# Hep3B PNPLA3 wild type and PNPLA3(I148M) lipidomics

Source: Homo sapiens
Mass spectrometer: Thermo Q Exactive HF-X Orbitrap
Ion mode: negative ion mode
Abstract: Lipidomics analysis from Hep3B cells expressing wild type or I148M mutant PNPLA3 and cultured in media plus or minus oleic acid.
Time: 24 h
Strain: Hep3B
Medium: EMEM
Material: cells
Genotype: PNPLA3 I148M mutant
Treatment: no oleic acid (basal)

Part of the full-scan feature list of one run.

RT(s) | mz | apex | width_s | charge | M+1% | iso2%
632 | 1527.1098 | 6.2e4 | 5 | - | - | -
633 | 834.5280 | 2.0e5 | 14 | - | - | -
633 | 742.6332 | 1.6e5 | 26 | - | - | -
633 | 932.6305 | 1.1e5 | 6 | - | - | -
633 | 862.5487 | 9.1e4 | 12 | - | - | -
634 | 831.5284 | 1.2e5 | 11 | - | - | -
634 | 687.5109 | 1.1e5 | 7 | - | - | -
634 | 1487.0797 | 8.9e4 | 5 | 1 | 107 | -
634 | 737.5373 | 2.0e5 | 9 | 1 | 48 | -
634 | 1529.1218 | 9.4e4 | 6 | - | - | -
634 | 1587.1077 | 6.1e4 | 7 | - | - | -
635 | 249.9778 | 2.8e5 | 4 | - | - | -
635 | 1518.1201 | 2.7e5 | 6 | 1 | 58 | -
635 | 945.5107 | 1.4e5 | 11 | - | - | -
635 | 748.9350 | 1.2e5 | 9 | - | - | -
635 | 784.5528 | 1.1e5 | 12 | - | - | -
635 | 753.5935 | 1.1e5 | 6 | - | - | -
635 | 302.8319 | 9.1e4 | 22 | - | - | -
635 | 681.6152 | 6.1e4 | 4 | - | - | -
636 | 741.6474 | 2.3e5 | 10 | - | - | -
636 | 748.9495 | 1.2e5 | 7 | - | - | -
636 | 1511.0893 | 1.1e5 | 5 | 1 | 105 | -
636 | 748.2056 | 1.1e5 | 7 | - | - | -
636 | 1503.1118 | 9.0e4 | 10 | 1 | 123 | -
636 | 484.9996 | 7.5e4 | 8 | - | - | -
637 | 534.4887 | 3.6e5 | 8 | 1 | 48 | -
637 | 816.6550 | 1.7e5 | 4 | - | - | -
637 | 800.6137 | 1.4e5 | 9 | - | - | -
637 | 1546.1023 | 7.2e4 | 9 | - | - | -
638 | 597.4850 | 1.8e5 | 5 | - | - | -
638 | 570.4657 | 1.7e5 | 5 | - | - | -
639 | 1026.2550 | 1.2e5 | 5 | - | - | -
639 | 236.1050 | 1.0e5 | 15 | - | - | -
639 | 269.2125 | 6.0e4 | 6 | - | - | -
640 | 820.5709 | 1.2e5 | 12 | - | - | -
640 | 1621.1137 | 8.4e4 | 5 | 1 | 103 | -
641 | 212.6403 | 6.2e4 | 4 | - | - | -
641 | 854.5742 | 2.0e5 | 10 | - | - | -
641 | 1656.1200 | 1.7e5 | 6 | 1 | 83 | 77
641 | 792.5466 | 8.6e4 | 6 | - | - | -
641 | 482.3356 | 7.9e4 | 5 | - | - | -
641 | 210.8836 | 7.5e4 | 5 | - | - | -
641 | 212.6453 | 5.9e4 | 5 | - | - | -
642 | 815.6500 | 2.6e5 | 9 | - | - | -
642 | 474.2857 | 9.8e4 | 12 | - | - | -
642 | 761.6044 | 6.8e4 | 4 | - | - | -
643 | 914.5764 | 2.4e5 | 4 | 1 | 38 | -
643 | 479.3514 | 2.1e5 | 8 | - | - | -
643 | 823.5491 | 1.5e5 | 8 | - | - | -
643 | 483.4419 | 1.4e5 | 9 | - | - | -
643 | 977.7652 | 1.2e5 | 4 | - | - | -
643 | 982.5640 | 9.7e4 | 4 | - | - | -
644 | 1453.0962 | 2.8e5 | 7 | 1 | 98 | 49
644 | 686.4769 | 2.7e5 | 5 | - | - | -
644 | 433.3296 | 1.4e5 | 3 | - | - | -
644 | 297.1529 | 1.4e5 | 7 | - | - | -
644 | 242.1759 | 1.3e5 | 9 | - | - | -
644 | 265.1479 | 1.2e5 | 4 | - | - | -
644 | 545.3465 | 1.1e5 | 3 | - | - | -
644 | 873.5525 | 1.1e5 | 3 | - | - | -
644 | 868.5727 | 9.4e4 | 4 | - | - | -
644 | 297.2434 | 5.8e4 | 4 | - | - | -
645 | 311.1686 | 3.6e5 | 7 | - | - | -
645 | 475.3601 | 3.1e5 | 5 | - | - | -
645 | 795.5179 | 3.1e5 | 4 | - | - | -
645 | 473.3439 | 2.5e5 | 4 | - | - | -
645 | 439.4156 | 1.9e5 | 10 | - | - | -
645 | 806.5408 | 1.6e5 | 8 | 1 | 71 | -
645 | 743.5948 | 1.5e5 | 8 | - | - | -
645 | 425.4001 | 1.5e5 | 19 | - | - | -
645 | 750.9174 | 1.4e5 | 6 | - | - | -
645 | 711.6527 | 1.4e5 | 9 | - | - | -
645 | 724.4933 | 1.3e5 | 7 | - | - | -
645 | 212.8815 | 7.6e4 | 6 | - | - | -
646 | 722.6162 | 2.8e5 | 11 | 1 | 51 | -
646 | 732.4968 | 2.7e5 | 4 | - | - | -
646 | 781.6313 | 2.6e5 | 9 | - | - | -
646 | 1488.1673 | 2.6e5 | 4 | - | - | -
646 | 659.4653 | 2.1e5 | 8 | - | - | -
646 | 701.4961 | 2.0e5 | 6 | - | - | -
646 | 411.3846 | 1.5e5 | 6 | - | - | -
646 | 339.1997 | 1.5e5 | 7 | - | - | -
646 | 902.5905 | 1.3e5 | 7 | - | - | -
646 | 453.4312 | 1.3e5 | 39 | - | - | -
646 | 519.3475 | 1.0e5 | 4 | - | - | -
646 | 315.2535 | 9.4e4 | 7 | - | - | -
646 | 741.5146 | 9.1e4 | 6 | - | - | -
646 | 267.0096 | 6.5e4 | 4 | - | - | -
647 | 562.2286 | 3.4e5 | 6 | - | - | -
647 | 768.6821 | 2.7e5 | 5 | - | - | -
647 | 557.2282 | 2.6e5 | 6 | - | - | -
647 | 756.4088 | 2.4e5 | 8 | - | - | -
647 | 531.3504 | 2.3e5 | 6 | - | - | -
647 | 745.5043 | 2.1e5 | 6 | - | - | -
647 | 455.4105 | 1.7e5 | 9 | - | - | -
647 | 559.2278 | 1.6e5 | 6 | - | - | -
647 | 467.4468 | 1.2e5 | 12 | - | - | -
647 | 757.3974 | 1.2e5 | 5 | - | - | -
647 | 313.2384 | 1.2e5 | 8 | - | - | -
647 | 481.4625 | 9.5e4 | 22 | - | - | -
647 | 329.2333 | 9.0e4 | 10 | - | - | -
647 | 204.0408 | 7.1e4 | 6 | - | - | -
648 | 830.5987 | 3.0e5 | 4 | 1 | 39 | -
648 | 473.2825 | 3.0e5 | 14 | - | - | -
648 | 734.5376 | 2.3e5 | 4 | - | - | -
648 | 822.5309 | 2.1e5 | 8 | - | - | -
648 | 831.6472 | 1.2e5 | 12 | - | - | -
648 | 264.9343 | 1.1e5 | 8 | - | - | -
648 | 886.5058 | 1.1e5 | 11 | - | - | -
648 | 699.6168 | 7.8e4 | 9 | - | - | -
649 | 762.1186 | 3.3e5 | 7 | 1 | 47 | -
649 | 1447.1235 | 2.8e5 | 5 | 1 | 93 | 51
649 | 1568.0678 | 2.1e5 | 5 | 1 | 99 | -
649 | 1465.0756 | 2.0e5 | 7 | - | - | -
649 | 735.5811 | 2.0e5 | 9 | - | - | -
649 | 297.1622 | 1.5e5 | 12 | - | - | -
649 | 880.4878 | 1.4e5 | 10 | - | - | -
649 | 648.4826 | 2.3e5 | 3 | - | - | -
649 | 481.3322 | 2.2e5 | 15 | - | - | -
649 | 767.5195 | 2.1e5 | 12 | - | - | -
649 | 898.4820 | 1.7e5 | 8 | - | - | -
649 | 692.5140 | 1.5e5 | 9 | - | - | -
651 | 762.4039 | 2.1e5 | 10 | - | - | -
652 | 750.6091 | 3.1e5 | 11 | - | - | -
652 | 1552.0335 | 2.8e5 | 5 | 1 | 88 | -
652 | 892.4658 | 2.4e5 | 4 | - | - | -
652 | 1582.1014 | 2.0e5 | 16 | - | - | -
652 | 1479.1106 | 1.9e5 | 9 | - | - | -
654 | 864.5756 | 2.2e5 | 6 | - | - | -
656 | 777.1394 | 2.9e5 | 13 | - | - | -
656 | 912.5215 | 1.8e5 | 21 | - | - | -
656 | 214.1345 | 1.4e5 | 10 | - | - | -
656 | 879.5875 | 1.4e5 | 19 | - | - | -
657 | 890.5255 | 3.1e5 | 10 | - | - | -
658 | 777.9397 | 3.0e5 | 14 | - | - | -
658 | 1546.0861 | 2.6e5 | 4 | - | - | -
659 | 776.6775 | 3.4e5 | 9 | - | - | -
659 | 1570.0834 | 2.6e5 | 4 | 1 | 89 | -
659 | 1532.0910 | 1.6e5 | 8 | 1 | 83 | -
661 | 840.5739 | 3.4e5 | 13 | 1 | 39 | -
662 | 928.6051 | 1.9e5 | 10 | - | - | -
662 | 802.9769 | 1.5e5 | 7 | - | - | -
663 | 826.1119 | 3.1e5 | 10 | 3 | 79 | -
663 | 806.5735 | 2.1e5 | 10 | - | - | -
663 | 206.6453 | 1.9e5 | 11 | - | - | -
663 | 726.5068 | 1.5e5 | 4 | - | - | -
663 | 833.5296 | 2.5e5 | 10 | - | - | -
663 | 206.6400 | 2.3e5 | 12 | - | - | -
663 | 1537.1166 | 2.2e5 | 11 | - | - | -
664 | 768.5469 | 2.8e5 | 8 | - | - | -
664 | 864.5752 | 1.5e5 | 6 | - | - | -
664 | 206.8961 | 1.0e5 | 8 | - | - | -
665 | 1627.0926 | 2.3e5 | 9 | - | - | -
665 | 206.8912 | 9.8e4 | 7 | - | - | -
666 | 776.9226 | 2.4e5 | 10 | - | - | -
666 | 1562.1198 | 1.8e5 | 9 | - | - | -
667 | 956.5199 | 2.2e5 | 10 | - | - | -
667 | 214.1345 | 1.4e5 | 11 | - | - | -
668 | 1634.1373 | 2.8e5 | 9 | - | - | -
669 | 935.5958 | 3.4e5 | 8 | 1 | 69 | -
669 | 873.5513 | 2.7e5 | 11 | - | - | -
670 | 860.5452 | 3.4e5 | 9 | - | - | -
670 | 1617.0909 | 2.0e5 | 5 | - | - | -
670 | 770.5807 | 1.7e5 | 4 | - | - | -
670 | 920.5651 | 3.5e5 | 10 | 1 | 53 | -
670 | 1566.0727 | 3.4e5 | 5 | 1 | 118 | -
670 | 776.9624 | 2.3e5 | 4 | - | - | -
670 | 1428.0061 | 1.9e5 | 5 | 1 | 89 | -
670 | 832.5627 | 1.7e5 | 4 | - | - | -
671 | 248.9603 | 2.7e5 | 7 | - | - | -
671 | 1593.0920 | 2.5e5 | 6 | - | - | -
671 | 874.5547 | 1.7e5 | 6 | - | - | -
672 | 1574.0391 | 3.2e5 | 5 | 1 | 118 | -
672 | 856.5114 | 2.6e5 | 7 | - | - | -
673 | 738.3667 | 2.4e5 | 3 | - | - | -
673 | 793.5606 | 1.8e5 | 6 | - | - | -
674 | 868.4664 | 3.4e5 | 8 | - | - | -
674 | 739.8871 | 2.3e5 | 7 | - | - | -
674 | 1501.0189 | 2.0e5 | 6 | - | - | -
675 | 715.4744 | 1.8e5 | 5 | - | - | -
676 | 899.5652 | 2.5e5 | 9 | - | - | -
677 | 733.6839 | 2.0e5 | 5 | - | - | -
678 | 768.5363 | 3.4e5 | 10 | - | - | -
678 | 747.6170 | 3.4e5 | 26 | - | - | -
678 | 311.1686 | 3.3e5 | 28 | - | - | -
679 | 299.9188 | 2.5e5 | 11 | - | - | -
679 | 200.6451 | 1.8e5 | 11 | - | - | -
680 | 894.4823 | 3.1e5 | 9 | - | - | -
680 | 1669.1235 | 2.9e5 | 6 | - | - | -
680 | 302.8304 | 2.3e5 | 35 | - | - | -
680 | 200.6402 | 2.3e5 | 14 | - | - | -
680 | 802.9874 | 2.0e5 | 16 | - | - | -
681 | 848.5450 | 3.0e5 | 11 | - | - | -
681 | 221.3875 | 2.7e5 | 7 | - | - | -
681 | 232.9314 | 2.6e5 | 4 | - | - | -
681 | 1480.0490 | 2.5e5 | 8 | - | - | -
681 | 221.6386 | 2.4e5 | 4 | - | - | -
681 | 221.3936 | 2.4e5 | 5 | - | - | -
682 | 744.5457 | 2.9e5 | 10 | - | - | -
682 | 762.6002 | 2.5e5 | 7 | - | - | -
